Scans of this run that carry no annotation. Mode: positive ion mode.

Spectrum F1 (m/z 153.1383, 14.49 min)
82.0651 (7), 97.0765 (8), 110.0828 (7), 124.0875 (21), 136.0879 (5), 137.1065 (6), 138.0867 (6), 153.1362 (100)

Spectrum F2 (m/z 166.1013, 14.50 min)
80.9504 (7), 83.0591 (20), 107.0628 (10), 109.0734 (10), 115.9622 (12), 123.0880 (23), 124.0865 (100), 125.0769 (43), 125.1072 (9), 126.0893 (10), 147.0870 (13), 148.0853 (16), 149.0796 (37), 150.1062 (13)

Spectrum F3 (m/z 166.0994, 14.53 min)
83.0515 (11), 120.9774 (10), 121.0688 (21), 124.0873 (100), 125.0932 (19), 126.0820 (11), 131.0719 (14), 133.0603 (13), 138.0751 (15), 141.0532 (14), 148.0838 (11), 149.0885 (9), 149.1067 (13), 150.0656 (19), 150.0988 (11)

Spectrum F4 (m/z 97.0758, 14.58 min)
96.0209 (4), 96.0793 (5), 97.0759 (100)

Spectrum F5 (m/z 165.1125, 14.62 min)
83.0611 (6), 107.0533 (7), 116.9487 (5), 120.0991 (9), 123.0900 (5), 124.0881 (15), 125.0802 (14), 126.0900 (5), 136.9746 (7), 147.9364 (5), 148.0767 (6), 148.8179 (5), 165.1107 (100)

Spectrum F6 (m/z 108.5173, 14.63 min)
77.0390 (65), 97.0113 (62), 98.0000 (47), 98.0134 (100)

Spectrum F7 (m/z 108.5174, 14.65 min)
78.0001 (14), 82.9964 (7), 87.0056 (20), 88.0034 (6), 89.0109 (10), 96.0096 (18), 98.0137 (100), 98.1168 (7), 106.0135 (21)

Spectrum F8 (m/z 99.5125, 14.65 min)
78.9998 (10), 88.0047 (33), 97.0098 (100), 98.0082 (13)

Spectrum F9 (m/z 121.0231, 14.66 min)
78.9307 (38), 88.9481 (28), 96.9420 (25), 98.0086 (26), 99.0052 (19), 101.9605 (23), 109.0190 (28), 109.0984 (32), 110.0050 (36), 111.0185 (25), 112.9656 (55), 114.9779 (19), 115.9669 (38), 116.9547 (22), 117.9548 (17), 118.0212 (56), 118.9666 (100)

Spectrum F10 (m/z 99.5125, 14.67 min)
87.0045 (9), 88.0047 (32), 89.0011 (5), 97.0100 (100), 98.0075 (14)

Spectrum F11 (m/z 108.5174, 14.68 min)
86.0041 (9), 87.0047 (69), 88.0245 (6), 90.9500 (5), 93.0163 (7), 95.0122 (4), 95.0306 (5), 96.0094 (100), 97.0087 (11), 97.0476 (5), 98.0119 (66), 99.0099 (6), 105.0122 (9), 106.0144 (9)

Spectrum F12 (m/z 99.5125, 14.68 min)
78.9994 (7), 87.0040 (40), 88.0050 (19), 92.9491 (6), 96.0075 (19), 97.0096 (100), 98.0080 (13)

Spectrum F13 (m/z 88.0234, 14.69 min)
77.9985 (30), 86.0072 (100)

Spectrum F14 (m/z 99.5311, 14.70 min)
77.9194 (5), 79.0204 (7), 87.0041 (61), 88.0042 (30), 88.0233 (19), 96.0097 (27), 97.0095 (100), 98.0082 (17)

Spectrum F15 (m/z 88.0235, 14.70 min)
77.0013 (61), 78.0003 (67), 86.0050 (100), 88.0216 (57)

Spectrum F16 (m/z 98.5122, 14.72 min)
77.9986 (5), 87.0040 (70), 88.0049 (4), 95.0130 (9), 96.0099 (100), 97.0107 (7)

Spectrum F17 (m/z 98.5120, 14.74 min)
77.9990 (6), 86.0065 (10), 86.9103 (4), 87.0049 (78), 90.9484 (7), 95.0105 (10), 96.0090 (100), 97.0113 (11)

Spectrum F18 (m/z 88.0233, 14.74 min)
78.0012 (100), 80.9032 (22), 85.9968 (22), 88.0222 (28)

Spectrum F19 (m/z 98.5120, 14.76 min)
86.0057 (5), 87.0040 (100), 88.0213 (4), 90.9482 (7), 96.0095 (91)

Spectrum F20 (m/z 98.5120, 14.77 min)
87.0042 (85), 95.0118 (8), 96.0095 (100)

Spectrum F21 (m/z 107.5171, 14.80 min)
85.9445 (15), 86.0061 (100), 86.9908 (17), 87.0034 (61), 90.9509 (12), 95.0123 (63), 96.0112 (14), 97.9529 (15), 99.0093 (21), 104.0178 (19)

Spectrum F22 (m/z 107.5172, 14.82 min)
77.9990 (11), 85.0078 (10), 86.0064 (100), 87.0015 (25), 88.9513 (12), 95.0109 (90), 95.9869 (10), 96.0125 (22), 97.0062 (6), 97.0316 (15), 97.9545 (6), 98.0619 (8), 104.0385 (17), 105.0192 (13)

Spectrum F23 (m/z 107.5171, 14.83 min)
77.0004 (32), 82.0008 (12), 86.0052 (56), 87.0047 (45), 90.0077 (11), 95.0111 (100), 96.0079 (13), 97.9511 (7), 98.9518 (5), 105.0194 (18)

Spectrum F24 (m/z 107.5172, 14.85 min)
85.0073 (6), 86.0050 (98), 87.0056 (31), 95.0121 (100), 96.0095 (19), 97.0058 (6), 97.9572 (6), 98.0185 (9), 104.0163 (11), 104.0347 (9), 105.0189 (8)

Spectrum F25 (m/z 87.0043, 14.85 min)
77.9987 (100)

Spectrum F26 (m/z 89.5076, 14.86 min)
77.9999 (4), 86.0071 (6), 87.0043 (100)

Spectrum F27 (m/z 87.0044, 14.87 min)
77.0023 (27), 77.9989 (29), 87.0032 (100)

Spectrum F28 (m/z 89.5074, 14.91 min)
87.0041 (100)

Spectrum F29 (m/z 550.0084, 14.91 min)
113.9630 (4), 115.9593 (9), 133.9687 (11), 247.9337 (4), 268.9190 (5), 321.9233 (5), 470.9906 (4), 474.2744 (4), 500.4318 (4), 503.0463 (4), 516.7360 (5), 525.9874 (7), 526.4966 (5), 526.9903 (100), 527.4442 (5), 527.4938 (36), 527.9907 (10), 528.4905 (4), 537.0003 (6), 538.4938 (23), 538.9930 (5), 550.0042 (5)

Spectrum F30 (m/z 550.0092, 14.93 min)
115.9595 (23), 133.9693 (19), 245.9335 (4), 277.9246 (4), 319.9341 (6), 415.0895 (4), 451.4078 (4), 482.2415 (4), 513.7379 (4), 525.9962 (11), 526.9313 (5), 526.9955 (100), 527.4896 (23), 527.9898 (10), 536.9987 (6), 538.5111 (17), 539.0046 (4)

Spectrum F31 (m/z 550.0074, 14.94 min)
115.9585 (11), 117.9667 (4), 133.9687 (31), 185.9469 (4), 229.9088 (4), 247.9285 (10), 249.9299 (4), 250.9102 (5), 446.8170 (4), 449.7191 (4), 491.0678 (4), 524.7560 (4), 525.9991 (9), 526.4951 (4), 526.9937 (100), 527.4965 (27), 527.9965 (6), 538.4995 (16), 539.0045 (10)

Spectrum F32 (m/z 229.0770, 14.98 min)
90.9484 (27), 91.0504 (39), 114.9697 (36), 118.9389 (27), 121.0016 (17), 128.9521 (16), 129.0692 (13), 131.0429 (22), 145.9327 (33), 147.0436 (14), 153.9537 (15), 157.0668 (14), 159.0388 (17), 160.0415 (14), 163.9423 (44), 175.0372 (31), 181.9492 (100), 186.9529 (64), 204.9646 (63), 213.0548 (24), 226.8881 (16), 226.9615 (13)

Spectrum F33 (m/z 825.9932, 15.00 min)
177.9674 (64), 210.9326 (74), 245.8999 (52), 263.9008 (67), 317.8941 (62), 319.8863 (67), 355.9133 (74), 397.1230 (52), 523.9555 (52), 581.9399 (100), 607.9642 (60), 659.9676 (55), 676.5955 (64), 695.9334 (71), 697.9814 (79), 713.2878 (90), 718.2966 (81), 727.5064 (62), 733.6060 (62), 737.3487 (98), 743.2797 (64), 746.8726 (57)

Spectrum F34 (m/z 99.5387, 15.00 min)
78.0006 (4), 87.0043 (100), 88.0053 (4), 88.0235 (5), 90.9476 (9), 96.0094 (37), 97.0103 (4)

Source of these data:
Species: Citrus sinensis
MS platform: maXis 4G
Preparation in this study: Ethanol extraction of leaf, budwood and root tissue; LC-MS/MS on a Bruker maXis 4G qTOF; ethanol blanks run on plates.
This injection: extract: ethanol
Project: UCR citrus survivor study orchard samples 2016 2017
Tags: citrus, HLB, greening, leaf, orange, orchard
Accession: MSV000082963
